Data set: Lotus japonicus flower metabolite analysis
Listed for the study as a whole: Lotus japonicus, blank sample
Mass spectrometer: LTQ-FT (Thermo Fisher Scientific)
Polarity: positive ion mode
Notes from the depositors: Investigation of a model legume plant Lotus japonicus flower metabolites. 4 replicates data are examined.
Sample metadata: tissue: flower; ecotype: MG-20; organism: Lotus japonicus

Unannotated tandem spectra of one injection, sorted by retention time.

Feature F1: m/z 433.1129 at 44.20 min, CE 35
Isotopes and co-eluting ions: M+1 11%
#m/z	RelativeIntensity
287.0694	100
415.1619	7

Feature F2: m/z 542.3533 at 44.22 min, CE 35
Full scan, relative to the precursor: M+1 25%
#m/z	RelativeIntensity
345.3229	21
363.0936	10
415.1826	7
507.2889	100

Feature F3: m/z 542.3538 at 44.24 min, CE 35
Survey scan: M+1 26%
#m/z	RelativeIntensity
345.3106	16
363.1846	8
415.2188	6
507.2655	100
524.9208	5

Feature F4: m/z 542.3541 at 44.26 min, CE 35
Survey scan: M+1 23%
#m/z	RelativeIntensity
345.2177	18
363.0125	11
415.0687	6
507.2200	100
524.9458	5

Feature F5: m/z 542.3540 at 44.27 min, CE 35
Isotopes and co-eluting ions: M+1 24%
#m/z	RelativeIntensity
345.2356	16
363.1830	6
415.1166	7
507.1917	100

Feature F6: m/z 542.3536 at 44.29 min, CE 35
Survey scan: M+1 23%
#m/z	RelativeIntensity
345.3557	17
363.1623	8
415.1151	6
507.2937	100

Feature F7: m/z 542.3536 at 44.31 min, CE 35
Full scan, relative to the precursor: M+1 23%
#m/z	RelativeIntensity
345.2880	17
363.1759	8
415.1191	6
507.2409	100

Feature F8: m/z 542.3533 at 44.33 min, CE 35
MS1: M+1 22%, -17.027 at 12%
#m/z	RelativeIntensity
345.3087	17
363.2051	6
415.1748	6
507.1995	100
524.9836	5

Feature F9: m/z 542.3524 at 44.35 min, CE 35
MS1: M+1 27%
#m/z	RelativeIntensity
345.2888	17
362.9942	9
415.0947	6
507.2053	100

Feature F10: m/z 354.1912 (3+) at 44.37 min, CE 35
#m/z	RelativeIntensity
308.1158	20
309.1973	5
336.0670	100
337.1371	15

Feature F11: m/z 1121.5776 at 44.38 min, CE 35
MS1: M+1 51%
#m/z	RelativeIntensity
421.4327	22
423.2379	14
439.3187	69
457.2234	37
475.1770	13
597.2203	26
601.0352	23
602.5811	14
603.2194	16
615.0895	17
619.2335	27
632.9131	12
666.0957	11
764.6743	14
778.0776	23
778.9338	10
782.9796	27
794.6957	12
813.0531	28
878.1014	42
890.0385	49
891.0411	11
958.5472	14
959.4294	12
975.1075	46
989.9839	100
990.8301	35
1101.9574	17

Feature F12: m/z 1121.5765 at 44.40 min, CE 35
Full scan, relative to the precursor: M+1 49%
#m/z	RelativeIntensity
421.4465	28
427.2235	8
439.2459	77
456.9563	13
582.9110	7
584.8538	11
597.2405	19
600.9658	14
602.9365	13
619.0319	21
621.0942	7
759.3579	8
765.1407	12
778.0327	17
782.6354	13
794.7374	9
797.2994	7
857.9633	10
878.0995	18
889.9824	44
956.4517	11
957.5215	7
959.0164	9
975.1000	55
989.9520	100
991.0823	29
1085.1777	13
1104.4922	7

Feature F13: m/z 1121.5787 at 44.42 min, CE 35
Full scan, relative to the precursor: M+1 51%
#m/z	RelativeIntensity
421.3502	19
423.4021	9
439.3386	36
457.0903	21
475.0596	8
585.3135	9
597.2352	7
603.1188	9
615.3534	10
619.0487	19
620.8194	9
632.7391	6
666.1985	6
764.2988	7
766.0042	10
778.0039	16
783.0339	9
789.8417	7
877.9504	29
879.0237	7
890.1173	37
941.2799	9
959.0511	19
974.3003	7
975.2352	39
989.9679	100
991.0834	10
1097.6014	6

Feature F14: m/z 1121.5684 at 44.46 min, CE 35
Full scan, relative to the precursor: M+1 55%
#m/z	RelativeIntensity
421.1523	14
439.0733	18
457.0906	10
466.8120	5
475.4442	7
567.0918	5
597.4801	6
614.6838	5
619.0431	8
633.0307	7
645.9301	6
665.9385	6
729.3602	7
765.8716	8
777.8313	16
789.9117	5
796.4056	9
878.0109	36
879.0770	5
889.9446	34
891.0186	10
940.7477	12
956.7456	9
959.0110	5
975.1218	26
989.9432	100
990.8221	24
1102.3002	7

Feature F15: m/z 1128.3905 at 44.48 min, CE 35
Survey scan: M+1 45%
#m/z	RelativeIntensity
485.1380	26
489.0186	20
503.0632	21
665.1851	19
677.1022	18
750.8961	53
772.8488	24
779.0867	35
784.5652	20
796.8267	55
809.0969	20
814.7551	35
867.2061	19
896.8518	55
964.3634	32
965.1831	25
978.9301	22
1009.2485	31
1014.8212	30
1027.1156	47
1044.9836	95
1062.8657	49
1074.4308	56
1075.1077	100
1091.6066	20
1092.4520	90
1108.3593	20
1110.2610	22

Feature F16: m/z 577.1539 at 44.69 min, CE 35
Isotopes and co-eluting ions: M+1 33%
#m/z	RelativeIntensity
415.1737	100
416.2470	12

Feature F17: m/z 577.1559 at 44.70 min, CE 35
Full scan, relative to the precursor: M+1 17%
#m/z	RelativeIntensity
415.1864	100
416.1093	11

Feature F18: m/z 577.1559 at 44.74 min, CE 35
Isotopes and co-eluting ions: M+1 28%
#m/z	RelativeIntensity
415.1678	100
416.1808	9

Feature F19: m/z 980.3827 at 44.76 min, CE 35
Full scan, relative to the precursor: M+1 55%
#m/z	RelativeIntensity
311.0008	5
323.2413	9
325.2278	7
338.9595	4
341.0762	10
357.1379	7
365.1439	5
367.0253	5
473.1268	7
559.1147	8
587.2437	10
600.9391	9
605.0081	24
630.9825	4
666.4980	5
667.1202	38
684.9365	8
697.0811	9
816.2512	9
818.3899	8
878.9655	6
897.2491	8
914.9194	20
944.1439	14
944.8986	100
946.0867	8
960.3374	7
961.3345	7

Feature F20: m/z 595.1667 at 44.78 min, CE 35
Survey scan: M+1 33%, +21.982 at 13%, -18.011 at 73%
#m/z	RelativeIntensity
415.1134	11
433.1577	100
434.2694	8

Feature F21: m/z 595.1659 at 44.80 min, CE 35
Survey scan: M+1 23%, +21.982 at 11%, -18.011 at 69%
#m/z	RelativeIntensity
415.1815	12
433.1641	100
434.1394	11

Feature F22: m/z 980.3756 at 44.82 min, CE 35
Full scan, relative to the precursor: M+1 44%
#m/z	RelativeIntensity
311.2767	8
323.2787	9
325.2719	10
340.8911	11
357.1840	8
473.1878	5
559.0387	7
563.0874	5
587.0700	9
601.1075	12
604.9838	27
631.2154	7
667.1051	40
669.1974	6
697.0225	19
816.3860	13
817.2737	6
818.2811	9
861.1213	6
879.0746	8
896.8038	10
914.9036	18
943.4374	7
944.8837	100
946.0033	6
960.1663	11
961.0625	6
962.1041	6

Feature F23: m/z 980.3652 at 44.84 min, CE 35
#m/z	RelativeIntensity
311.1996	10
323.3467	11
325.1522	9
340.8287	12
357.1243	7
473.0229	7
559.1089	19
586.9608	18
600.8296	8
605.1049	30
667.0005	34
669.2657	10
671.3365	9
697.3757	9
783.2694	7
799.1487	7
800.3419	14
816.3804	25
817.3975	10
818.2935	9
914.8986	27
926.9972	8
944.0701	14
944.9126	100
945.9491	15
960.2047	9
961.3015	8
962.3142	8

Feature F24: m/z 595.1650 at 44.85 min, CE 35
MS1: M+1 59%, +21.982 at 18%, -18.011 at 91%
#m/z	RelativeIntensity
415.1869	12
433.1364	100
434.1791	10

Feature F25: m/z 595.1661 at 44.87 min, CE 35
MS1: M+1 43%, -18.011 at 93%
#m/z	RelativeIntensity
415.1072	12
433.1980	100
434.1501	12

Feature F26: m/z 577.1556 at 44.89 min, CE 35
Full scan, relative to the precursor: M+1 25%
#m/z	RelativeIntensity
415.1371	100
416.1641	10

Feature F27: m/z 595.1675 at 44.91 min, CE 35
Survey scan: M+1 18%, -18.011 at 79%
#m/z	RelativeIntensity
415.1380	11
433.1617	100
434.2625	11

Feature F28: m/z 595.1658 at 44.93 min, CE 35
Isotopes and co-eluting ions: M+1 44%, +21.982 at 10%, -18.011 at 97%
#m/z	RelativeIntensity
415.0980	10
433.1695	100
434.1099	11

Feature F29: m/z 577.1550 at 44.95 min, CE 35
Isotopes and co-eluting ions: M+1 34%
#m/z	RelativeIntensity
415.1144	100
416.1022	13

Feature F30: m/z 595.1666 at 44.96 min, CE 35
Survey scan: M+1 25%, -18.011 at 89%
#m/z	RelativeIntensity
415.0948	10
433.1653	100
434.1033	9
